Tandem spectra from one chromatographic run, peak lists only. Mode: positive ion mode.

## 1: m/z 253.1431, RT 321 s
strong (>30%): 111.0807 123.0806 135.0804 137.0596 153.0909 175.1116 193.1222 195.1014 253.1414
medium (5-30%): 93.0703 101.0601 107.0858 125.0598 147.1167 151.1116 177.0908 217.1222 235.1324

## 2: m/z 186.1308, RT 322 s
strong (>30%): 79.0216 93.0371 95.0164 163.1149
medium (5-30%): 75.0267 77.0060 81.0009 96.9956 107.0527 109.0651 145.1043
weak (<5%): 84.9603 89.0423 121.0682 127.0940 181.1256 186.1317

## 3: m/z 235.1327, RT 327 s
strong (>30%): 125.0599 235.1310
medium (5-30%): 83.0498 97.0653 107.0859 109.0652 119.0854 123.0806 133.1012 135.0807 137.0601 147.1169 149.0960 157.1014 175.1117 177.0909 193.1223 217.1219

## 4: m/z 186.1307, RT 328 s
strong (>30%): 79.0216 93.0371 95.0163 163.1148
medium (5-30%): 75.0267 77.0060 81.0008 96.9956 107.0526 145.1043
weak (<5%): 84.9602 109.0652 121.0681 181.1253

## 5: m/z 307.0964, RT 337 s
strong (>30%): 243.0538 261.0644
medium (5-30%): 169.0858 199.0640 217.0746 235.0852
weak (<5%): 185.0485 266.0700 279.0748

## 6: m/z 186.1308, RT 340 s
strong (>30%): 79.0216 93.0371 95.0163 163.1148
medium (5-30%): 75.0267 77.0059 81.0009 96.9957 107.0526 121.0681 145.1043
weak (<5%): 81.0704 84.9602 109.0651 130.1592 158.1538 181.1254 186.1306

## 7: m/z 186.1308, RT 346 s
strong (>30%): 79.0216 93.0371 95.0163 163.1148
medium (5-30%): 75.0267 77.0059 81.0008 96.9956 107.0526 145.1043
weak (<5%): 84.9602 121.0681 181.1254 186.1307

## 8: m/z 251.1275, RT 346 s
strong (>30%): 111.0443 167.1066 177.0909 209.1171 233.1171 251.1256
medium (5-30%): 107.0858 109.0652 121.1015 123.0806 149.0961 151.0754 153.0545 163.1113 187.1119 191.1063 193.0857 205.1220

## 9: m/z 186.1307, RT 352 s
strong (>30%): 79.0215 93.0371 95.0163 163.1147
medium (5-30%): 75.0267 77.0059 81.0008 96.9956 107.0526 145.1042
weak (<5%): 121.0681 127.0938 181.1252 186.1317

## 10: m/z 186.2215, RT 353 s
strong (>30%): 93.0371 163.1147 186.2215
medium (5-30%): 75.0267 77.0059 79.0216 81.0008 95.0163 96.9956 107.0526 145.1042
weak (<5%): 121.0681 127.0938 181.1252

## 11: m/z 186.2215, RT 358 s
strong (>30%): 163.1148 186.2215
medium (5-30%): 75.0267 79.0216 93.0371 95.0163 145.1042
weak (<5%): 77.0059 81.0008 96.9956 107.0526 121.0680 127.0938 181.1254

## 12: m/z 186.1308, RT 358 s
strong (>30%): 79.0215 93.0371 95.0163 163.1147
medium (5-30%): 75.0267 77.0059 81.0008 96.9956 107.0526 145.1042
weak (<5%): 84.9602 121.0680 181.1253 186.1315

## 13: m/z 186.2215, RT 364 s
strong (>30%): 163.1148 186.2216
medium (5-30%): 75.0267 79.0216 93.0371 95.0163 145.1042
weak (<5%): 77.0059 81.0008 89.0422 96.9956 107.0526 121.0680 127.0939 181.1254

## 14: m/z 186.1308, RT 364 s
strong (>30%): 79.0216 93.0371 95.0163 163.1148
medium (5-30%): 75.0267 77.0059 81.0008 96.9956 107.0526 121.0681 145.1042
weak (<5%): 89.0422 127.0939 181.1255

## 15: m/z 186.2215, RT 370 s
strong (>30%): 186.2215
medium (5-30%): 75.0267 79.0216 93.0371 95.0163 145.1042 163.1147
weak (<5%): 77.0059 81.0008 96.9956 107.0526 121.0681 181.1252

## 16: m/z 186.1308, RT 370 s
strong (>30%): 79.0216 93.0371 95.0163 163.1147
medium (5-30%): 75.0267 77.0059 81.0008 96.9956 107.0526 145.1042
weak (<5%): 83.0861 121.0679 127.0938 181.1253 186.1308

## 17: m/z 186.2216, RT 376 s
strong (>30%): 186.2216
medium (5-30%): 75.0267 79.0216 93.0371 95.0163 145.1043 163.1148
weak (<5%): 77.0060 81.0008 96.9956 107.0526 121.0680 127.0940 181.1252

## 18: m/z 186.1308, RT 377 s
strong (>30%): 79.0216 93.0371 95.0163 163.1148
medium (5-30%): 75.0267 77.0059 81.0008 96.9956 107.0526 145.1042
weak (<5%): 89.0423 121.0681 181.1254 186.1312

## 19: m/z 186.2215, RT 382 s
strong (>30%): 163.1148 186.2216
medium (5-30%): 75.0267 79.0216 93.0371 95.0163 107.0526 145.1043
weak (<5%): 77.0059 81.0008 96.9956 121.0680 127.0940 181.1253

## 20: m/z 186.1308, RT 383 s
strong (>30%): 79.0216 93.0371 95.0164 163.1148
medium (5-30%): 75.0267 77.0060 81.0008 96.9956 107.0526 145.1043
weak (<5%): 121.0681 181.1253 186.1313

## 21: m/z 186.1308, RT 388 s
strong (>30%): 79.0216 93.0371 95.0163 163.1148
medium (5-30%): 75.0267 77.0059 81.0008 96.9956 107.0527 145.1043
weak (<5%): 89.0422 121.0681 127.0940 181.1253 186.1310

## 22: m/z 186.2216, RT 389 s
strong (>30%): 79.0216 93.0371 95.0163 163.1148 186.2216
medium (5-30%): 75.0267 77.0059 81.0008 96.9956 107.0526 145.1042
weak (<5%): 121.0681 181.1254

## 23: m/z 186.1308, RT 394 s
strong (>30%): 79.0216 93.0371 95.0163 163.1148
medium (5-30%): 75.0267 77.0059 81.0008 96.9956 107.0526 121.0681 145.1043
weak (<5%): 181.1253 186.1310

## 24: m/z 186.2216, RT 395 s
strong (>30%): 79.0216 93.0371 95.0163 163.1148 186.2216
medium (5-30%): 75.0267 77.0059 81.0008 96.9956 107.0526 145.1043
weak (<5%): 121.0681 127.0937 181.1254

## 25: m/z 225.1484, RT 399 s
strong (>30%): 95.0860 107.0859 109.0651 109.1015 111.0444 113.0600 121.1013 123.0805 123.1170 137.0961 149.0961 165.0910 165.1274 167.1068 179.1068 207.1015 207.1379 225.1472

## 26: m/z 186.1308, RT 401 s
strong (>30%): 79.0216 93.0371 95.0163 163.1148
medium (5-30%): 75.0267 77.0059 81.0008 96.9956 107.0526 145.1042
weak (<5%): 89.0422 121.0681 181.1254 186.1310

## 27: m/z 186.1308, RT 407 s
strong (>30%): 79.0216 93.0371 95.0163 163.1147
medium (5-30%): 75.0267 77.0059 81.0008 96.9956 107.0526 145.1042
weak (<5%): 121.0681 181.1254 186.1309

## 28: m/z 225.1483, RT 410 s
strong (>30%): 95.0860 107.0858 109.0652 109.1015 113.0600 119.0857 121.1014 123.0806 123.1170 137.0962 149.0962 165.0909 165.1275 179.1068 207.1020 207.1377 225.1476
medium (5-30%): 179.1428

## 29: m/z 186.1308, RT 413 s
strong (>30%): 79.0216 93.0371 95.0163 163.1148
medium (5-30%): 75.0267 77.0059 81.0008 96.9956 107.0526 145.1043
weak (<5%): 121.0681 181.1254 186.1308

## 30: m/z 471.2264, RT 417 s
strong (>30%): 255.0901 273.1009 291.1114 471.2269
medium (5-30%): 225.0795 237.0799
weak (<5%): 199.0647

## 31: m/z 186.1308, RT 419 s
strong (>30%): 79.0216 93.0371 95.0163 163.1148
medium (5-30%): 75.0267 77.0059 81.0008 96.9956 107.0526 145.1042 181.1255
weak (<5%): 83.0861 85.1017 121.0681 124.1204 186.1308

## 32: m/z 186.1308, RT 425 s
strong (>30%): 79.0216 93.0371 95.0163 163.1148
medium (5-30%): 75.0267 77.0060 81.0008 96.9956 107.0527 124.1204 145.1043
weak (<5%): 83.0862 84.9602 85.1017 121.0681 181.1255 186.1311

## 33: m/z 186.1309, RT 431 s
strong (>30%): 79.0216 93.0372 95.0164 163.1149
medium (5-30%): 75.0267 77.0060 81.0009 96.9957 107.0527 124.1204 145.1043
weak (<5%): 83.0862 84.9602 85.1016 121.0683 150.1357 181.1256 186.1313

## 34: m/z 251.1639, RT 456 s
strong (>30%): 97.0655 107.0859 109.0651 121.1013 123.0807 173.1323 191.1058 191.1430 233.1534 251.1633
medium (5-30%): 93.0703 95.0860 109.1014 133.1013 149.0960 175.1116 187.0618 193.1223

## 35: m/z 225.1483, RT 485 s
strong (>30%): 81.0705 95.0859 107.0860 109.0650 109.1015 119.0858 121.1014 123.0807 123.1169 137.0962 149.1326 151.1117 161.1324 165.0909 169.0860 180.1746 207.1380 225.1474

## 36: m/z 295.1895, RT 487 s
strong (>30%): 123.0806 295.1884
medium (5-30%): 95.0497 95.0861 97.0653 99.0444 99.0809 107.0858 109.1016 119.0857 121.1012 133.1012 137.0961 139.0756 159.1168 177.1275 179.1066 277.1789

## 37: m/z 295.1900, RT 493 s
strong (>30%): 123.0806 137.0598 277.1798 295.1888
medium (5-30%): 95.0860 97.0653 99.0444 107.0859 109.0649 109.1015 119.0857 121.1015 137.0961 159.1169 177.1272 179.1066 193.1225 221.1170

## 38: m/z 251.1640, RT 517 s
strong (>30%): 81.0704 95.0860 107.0858 109.1015 121.1013 123.0806 147.1168 233.1533 251.1631
medium (5-30%): 83.0862 119.0855 133.1013 135.1167 145.1012 149.0960 187.1481 191.1429 193.1221

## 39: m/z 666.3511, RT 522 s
strong (>30%): 171.1016 223.0966
medium (5-30%): 101.0238 123.0806 149.0962 155.0702 167.0340 177.0912 184.0734 205.0861 241.1067 325.1653 342.1917
weak (<5%): 179.1068

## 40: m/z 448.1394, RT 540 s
strong (>30%): 403.0819
medium (5-30%): 152.0619 261.0729 278.0757 293.0630 310.0654
weak (<5%): 326.0424 371.0662

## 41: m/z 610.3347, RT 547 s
strong (>30%): 184.0734
medium (5-30%): 86.0970 125.0001 610.3349

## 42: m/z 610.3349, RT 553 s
strong (>30%): 184.0733
medium (5-30%): 86.0970 124.9999 610.3358

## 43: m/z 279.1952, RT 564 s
strong (>30%): 95.0861 109.1016 121.1012 123.0807 141.0910 163.1117 203.1434 219.0571 261.1484 279.1943
medium (5-30%): 81.0705 95.0497 107.0859 135.1169 137.0963 161.1325 179.1066 221.1536

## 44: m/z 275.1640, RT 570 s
strong (>30%): 187.1482 215.1430 229.1586 257.1533 275.1632
medium (5-30%): 99.0445 119.0857 145.1013 159.1167 163.1116 173.0961 187.1117 191.1064 199.1115 201.0908 201.1637 211.1480 247.1691

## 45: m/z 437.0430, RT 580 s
strong (>30%): 152.0620 437.0432
medium (5-30%): 169.0648 184.0345 185.0419 260.0656 261.0731 278.0757 293.0635 295.0340 310.0659 312.0368 326.0423 327.0241
weak (<5%): 168.0569 296.0614 344.0267 360.0043

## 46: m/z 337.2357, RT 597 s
strong (>30%): 123.0807 337.2350
medium (5-30%): 81.0704 83.0861 93.0704 95.0859 97.0653 107.0859 109.1016 121.1014 123.1171 133.1011 135.1169 137.0962 139.0753 177.1276 235.1688 319.2261

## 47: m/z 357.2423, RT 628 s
strong (>30%): 203.1066 219.1743 259.1692 297.2212 315.2318 357.2398
medium (5-30%): 81.0705 95.0859 109.0652 123.0806 145.0648 151.0758 163.1116 187.0754 201.1275 245.1165 273.2211 301.1800

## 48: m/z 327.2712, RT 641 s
strong (>30%): 95.0164 327.2759
medium (5-30%): 77.0059
weak (<5%): 81.0704 83.0861 95.0859 97.1016 109.1014 118.0321 310.3109

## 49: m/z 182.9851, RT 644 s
strong (>30%): 113.9639
medium (5-30%): 90.9482 123.0807 131.9743 141.9586 159.9691
weak (<5%): 95.0860 154.9901

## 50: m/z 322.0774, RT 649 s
strong (>30%): 299.0616
medium (5-30%): 89.0602 151.0965 281.0507 283.0302
weak (<5%): 133.0860 266.9990

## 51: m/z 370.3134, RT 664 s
strong (>30%): 136.0424 370.3127
medium (5-30%): 77.0059 95.0164 118.0320

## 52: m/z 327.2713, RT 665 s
strong (>30%): 95.0164 327.2715
medium (5-30%): 77.0060 95.0858 117.0369 131.0523 317.2512
weak (<5%): 81.0704 83.0862 97.1016 109.1016 118.0322 121.0317

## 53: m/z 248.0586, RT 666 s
strong (>30%): 225.0428
medium (5-30%): 137.0823 161.0822 179.0930 220.1197 227.0221
weak (<5%): 207.0879 229.0016

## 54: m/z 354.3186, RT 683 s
strong (>30%): 75.0267 79.0216 93.0371 95.0163 117.0732 131.0887 313.2917 331.3024
medium (5-30%): 77.0059 81.0008 97.1016 99.0629 107.0526 135.0836 145.1042 147.0836 295.2815 354.3185

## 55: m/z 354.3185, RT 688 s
strong (>30%): 75.0267 79.0216 93.0372 95.0164 117.0733 131.0888 313.2920 331.3025
medium (5-30%): 77.0060 81.0009 96.9957 97.1016 99.0629 107.0526 121.0682 135.0836 147.0836 354.3189

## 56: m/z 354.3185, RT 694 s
strong (>30%): 75.0267 79.0216 93.0371 95.0163 117.0732 131.0887 313.2918 331.3024
medium (5-30%): 77.0060 81.0008 96.9956 97.1016 99.0629 107.0526 121.0681 135.0836 145.1043 354.3183

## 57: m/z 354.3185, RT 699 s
strong (>30%): 75.0267 79.0216 93.0371 95.0163 117.0732 131.0887 313.2917 331.3023
medium (5-30%): 77.0059 81.0008 97.1015 107.0526 121.0681 135.0836 145.1042 147.0835 149.0991 354.3184

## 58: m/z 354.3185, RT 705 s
strong (>30%): 75.0267 79.0216 93.0371 95.0164 117.0733 131.0888 313.2918 331.3025
medium (5-30%): 77.0060 81.0009 97.1016 99.0629 107.0527 121.0681 135.0836 145.1043 147.0836 354.3186

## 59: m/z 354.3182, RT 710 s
strong (>30%): 75.0267 79.0216 93.0371 95.0163 117.0732 131.0887 331.3023
medium (5-30%): 77.0059 81.0008 96.9956 97.1016 99.0628 107.0526 121.0681 135.0835 147.0835 313.2917 354.3184

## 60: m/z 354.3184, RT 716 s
strong (>30%): 75.0267 79.0216 93.0371 95.0163 117.0732 131.0888 313.2919 331.3024
medium (5-30%): 77.0060 81.0009 96.9956 97.1016 99.0629 107.0526 121.0682 135.0836 147.0836 354.3185

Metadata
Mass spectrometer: Q Exactive
Study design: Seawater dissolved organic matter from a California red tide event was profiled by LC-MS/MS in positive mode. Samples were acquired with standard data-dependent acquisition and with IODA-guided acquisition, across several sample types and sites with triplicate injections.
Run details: method: IODA acquisition, positive mode; run type: blank
Project: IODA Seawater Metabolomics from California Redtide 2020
